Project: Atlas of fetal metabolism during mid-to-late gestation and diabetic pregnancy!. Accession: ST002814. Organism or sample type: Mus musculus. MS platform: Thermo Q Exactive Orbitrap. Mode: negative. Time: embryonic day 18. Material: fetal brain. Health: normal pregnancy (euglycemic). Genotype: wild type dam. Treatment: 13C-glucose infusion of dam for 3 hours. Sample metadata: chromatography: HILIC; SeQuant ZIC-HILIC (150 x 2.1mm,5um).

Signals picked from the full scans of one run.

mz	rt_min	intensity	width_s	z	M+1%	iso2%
182.9448	0.43	2.4e4	67	-	-	-
184.9503	0.55	2.3e4	51	-	-	-
182.9959	0.66	2.0e4	68	-	-	-
182.9891	0.72	8.3e4	135	-	-	-
166.0749	0.72	3.5e4	24	-	-	-
167.0516	0.77	2.3e4	13	-	-	-
166.0453	1.12	2.8e4	47	-	-	-
184.9362	1.12	1.5e4	17	-	-	-
182.9295	1.23	3.1e4	68	-	-	-
182.9778	1.23	2.5e4	20	-	-	-
167.0518	1.28	2.5e4	30	-	-	-
882.5223	1.39	1.6e5	15	-	-	-
865.4965	1.39	1.1e5	18	-	-	-
810.5243	1.39	1.1e5	12	-	-	-
485.1704	1.39	1.1e5	15	-	-	-
832.5077	1.39	1.1e5	15	-	-	-
857.5123	1.39	1.0e5	27	-	-	-
182.9370	1.39	7.5e4	32	-	-	-
788.5115	1.44	1.4e5	18	-	-	-
470.2534	1.44	1.3e5	24	-	-	-
367.3555	1.44	1.1e5	21	-	-	-
331.2624	1.44	9.5e4	21	-	-	-
395.3868	1.44	8.2e4	27	-	-	-
121.3205	1.44	7.9e4	21	-	-	-
722.5077	1.44	7.5e4	24	-	-	-
774.5380	1.44	6.8e4	15	-	-	-
716.5194	1.44	5.5e4	33	-	-	-
773.5332	1.44	5.0e4	36	-	-	-
816.5336	1.49	2.0e5	33	1	61	-
485.3156	1.49	1.9e5	24	-	-	-
864.5336	1.49	1.7e5	21	1	50	-
892.5651	1.49	1.6e5	24	1	42	-
88.0609	1.49	1.5e5	27	-	-	-
265.1464	1.49	1.3e5	18	-	-	-
368.2602	1.49	1.2e5	21	-	-	-
329.2480	1.49	1.2e5	33	-	-	-
431.1350	1.49	1.2e5	33	-	-	-
359.1429	1.49	1.2e5	24	-	-	-
838.5184	1.49	8.6e4	30	-	-	-
88.1721	1.49	6.2e4	21	-	-	-
421.2235	1.49	6.0e4	15	-	-	-
90.9514	1.49	5.5e4	24	-	-	-
250.1427	1.49	5.0e4	45	-	-	-
486.1613	1.49	4.6e4	15	-	-	-
305.2465	1.54	1.7e5	24	-	-	-
335.1500	1.54	1.5e5	18	-	-	-
267.0907	1.54	1.5e5	15	-	-	-
814.5187	1.54	1.3e5	24	1	35	-
285.2200	1.54	1.3e5	27	-	-	-
308.2576	1.54	1.3e5	24	-	-	-
227.2896	1.54	1.1e5	15	-	-	-
283.3128	1.54	1.0e5	27	-	-	-
227.1077	1.54	1.0e5	21	-	-	-
329.2672	1.54	9.1e4	30	-	-	-
894.5783	1.54	8.9e4	27	-	-	-
384.3090	1.54	8.8e4	15	-	-	-
336.3253	1.54	8.4e4	30	-	-	-
269.0882	1.54	7.5e4	12	-	-	-
509.2847	1.54	7.3e4	24	-	-	-
362.2350	1.54	6.4e4	27	-	-	-
295.1216	1.54	5.5e4	21	-	-	-
70.8156	1.54	4.6e4	21	-	-	-
84.9461	1.54	3.7e4	24	-	-	-
326.2673	1.59	2.2e5	27	-	-	-
279.2316	1.59	2.0e5	18	-	-	-
738.4854	1.59	1.9e5	30	1	53	-
298.2364	1.59	1.9e5	24	-	-	-
269.2108	1.59	1.9e5	21	-	-	-
278.2960	1.59	1.6e5	24	-	-	-
322.2365	1.59	1.5e5	27	-	-	-
271.2259	1.59	1.4e5	24	-	-	-
307.2736	1.59	1.3e5	27	-	-	-
299.2567	1.59	1.3e5	15	-	-	-
555.2686	1.59	1.3e5	33	-	-	-
508.4696	1.59	1.2e5	12	-	-	-
270.2061	1.59	1.1e5	15	-	-	-
294.2785	1.59	1.1e5	18	-	-	-
244.1355	1.59	1.0e5	12	-	-	-
391.2461	1.59	9.9e4	18	-	-	-
337.2112	1.59	9.4e4	21	-	-	-
70.3165	1.59	9.0e4	27	-	-	-
403.1857	1.59	8.3e4	21	-	-	-
293.1746	1.59	7.6e4	39	-	-	-
341.2673	1.59	7.4e4	24	-	-	-
763.5549	1.59	6.7e4	33	-	-	-
171.1200	1.59	4.5e4	36	-	-	-
85.1701	1.59	4.3e4	21	-	-	-
355.1658	1.64	2.0e5	21	-	-	-
265.1062	1.64	1.7e5	15	-	-	-
269.1376	1.64	1.6e5	15	-	-	-
385.1633	1.64	1.4e5	21	-	-	-
342.2453	1.64	1.2e5	33	-	-	-
599.3158	1.64	1.2e5	21	-	-	-
619.2848	1.64	1.1e5	24	-	-	-
182.9869	1.64	9.8e4	27	-	-	-
211.1319	1.64	9.5e4	15	-	-	-
290.2101	1.64	9.5e4	12	-	-	-
789.5072	1.64	8.7e4	18	-	-	-
401.1573	1.64	8.5e4	18	-	-	-
469.2456	1.64	8.1e4	21	-	-	-
344.2782	1.64	7.9e4	18	-	-	-
340.2828	1.64	7.6e4	18	-	-	-
412.1863	1.64	7.6e4	24	-	-	-
156.1009	1.64	6.3e4	18	-	-	-
341.2780	1.69	1.5e5	24	-	-	-
500.2747	1.69	1.4e5	21	-	-	-
796.5521	1.69	1.0e5	33	-	-	-
252.2311	1.69	9.2e4	21	-	-	-
323.2680	1.69	9.0e4	27	-	-	-
250.0738	1.69	8.2e4	15	-	-	-
571.2843	1.69	8.1e4	15	-	-	-
254.2018	1.69	7.6e4	21	-	-	-
210.1479	1.69	7.0e4	21	-	-	-
462.2961	1.69	7.0e4	12	-	-	-
421.1524	1.69	6.4e4	18	-	-	-
324.2159	1.69	5.8e4	15	-	-	-
256.1893	1.69	5.4e4	21	-	-	-
198.1843	1.74	2.1e5	18	-	-	-
155.1056	1.74	1.9e5	18	-	-	-
326.2315	1.74	1.8e5	21	-	-	-
467.1565	1.74	1.4e5	12	-	-	-
306.2049	1.74	1.0e5	21	-	-	-
169.1213	1.74	7.2e4	21	-	-	-
196.1322	1.74	7.1e4	15	-	-	-
512.2647	1.74	6.7e4	18	-	-	-
604.3213	1.74	6.5e4	21	-	-	-
88.1723	1.74	4.5e4	24	-	-	-
597.2997	1.74	4.5e4	15	-	-	-
163.0744	1.79	1.7e5	15	-	-	-
148.9505	1.79	1.7e5	18	-	-	-
436.2800	1.79	1.4e5	21	-	-	-
141.0901	1.79	1.4e5	21	-	-	-
242.1744	1.79	1.3e5	12	-	-	-
257.1377	1.79	1.2e5	15	-	-	-
187.1319	1.79	9.8e4	21	-	-	-
184.1322	1.79	8.9e4	12	-	-	-
185.1162	1.79	7.8e4	18	-	-	-
243.1581	1.79	6.4e4	24	-	-	-
285.2049	1.79	5.8e4	12	-	-	-
225.1112	1.79	3.1e4	15	-	-	-
465.1412	1.84	2.0e5	15	-	-	-
528.2899	1.84	1.9e5	21	-	-	-
554.3054	1.84	1.9e5	21	1	33	-
409.2331	1.84	1.5e5	24	-	-	-
243.1692	1.84	9.8e4	15	-	-	-
246.0787	1.84	9.2e4	15	-	-	-
580.3206	1.84	8.5e4	15	-	-	-
227.1270	1.84	5.9e4	27	-	-	-
464.3114	1.84	5.9e4	21	-	-	-
91.1755	1.84	5.7e4	21	-	-	-
435.2481	1.84	4.9e4	18	-	-	-
241.1061	1.84	4.6e4	24	-	-	-
200.0909	1.84	4.2e4	24	-	-	-
185.0434	1.84	3.5e4	47	-	-	-
227.1748	1.89	1.8e5	12	-	-	-
173.1163	1.89	1.4e5	18	-	-	-
145.0849	1.89	1.1e5	12	-	-	-
156.0257	1.89	1.0e5	15	-	-	-
222.0421	1.89	9.8e4	12	-	-	-
145.1213	1.89	6.6e4	65	-	-	-
229.1538	1.94	2.1e5	9	-	-	-
171.1006	1.94	1.2e5	24	-	-	-
127.0745	1.94	1.1e5	18	-	-	-
917.4706	1.94	1.1e5	21	2	83	-
188.0367	1.94	7.1e4	9	-	-	-
199.1324	1.94	5.7e4	24	-	-	-
213.1114	1.94	5.2e4	21	-	-	-
175.0955	1.94	5.1e4	15	-	-	-
197.0800	1.94	5.1e4	12	-	-	-
227.0908	1.94	4.9e4	24	-	-	-
164.9761	1.94	4.7e4	12	-	-	-
142.0853	1.94	2.6e4	40	-	-	-
157.0849	1.99	2.0e5	15	-	-	-
278.1048	1.99	1.8e5	9	-	-	-
183.1007	1.99	1.7e5	15	-	-	-
172.1322	1.99	1.6e5	9	-	-	-
214.1427	1.99	1.5e5	18	-	-	-
308.1149	1.99	1.2e5	9	-	-	-
200.1271	1.99	1.1e5	21	-	-	-
218.0472	1.99	1.1e5	12	-	-	-
201.1111	1.99	1.1e5	21	-	-	-
242.1382	1.99	1.0e5	9	-	-	-
149.0587	1.99	1.0e5	12	-	-	-
215.1382	1.99	8.5e4	15	-	-	-
169.0850	1.99	8.4e4	27	-	-	-
189.1111	1.99	8.4e4	15	-	-	-
187.0954	1.99	8.2e4	27	-	-	-
173.0799	1.99	7.9e4	28	-	-	-
185.0798	1.99	7.2e4	27	-	-	-
229.1064	1.99	6.1e4	12	-	-	-
182.9527	1.99	5.9e4	18	-	-	-
201.0749	1.99	5.9e4	53	-	-	-
243.1217	1.99	5.8e4	18	-	-	-
152.0697	1.99	5.6e4	18	-	-	-
184.0959	1.99	5.5e4	27	-	-	-
233.1011	1.99	5.4e4	12	-	-	-
155.0694	1.99	4.3e4	21	-	-	-
213.0759	1.99	4.0e4	75	-	-	-
113.0224	2.04	1.6e5	38	-	-	-
254.6958	2.04	1.3e5	9	-	-	-
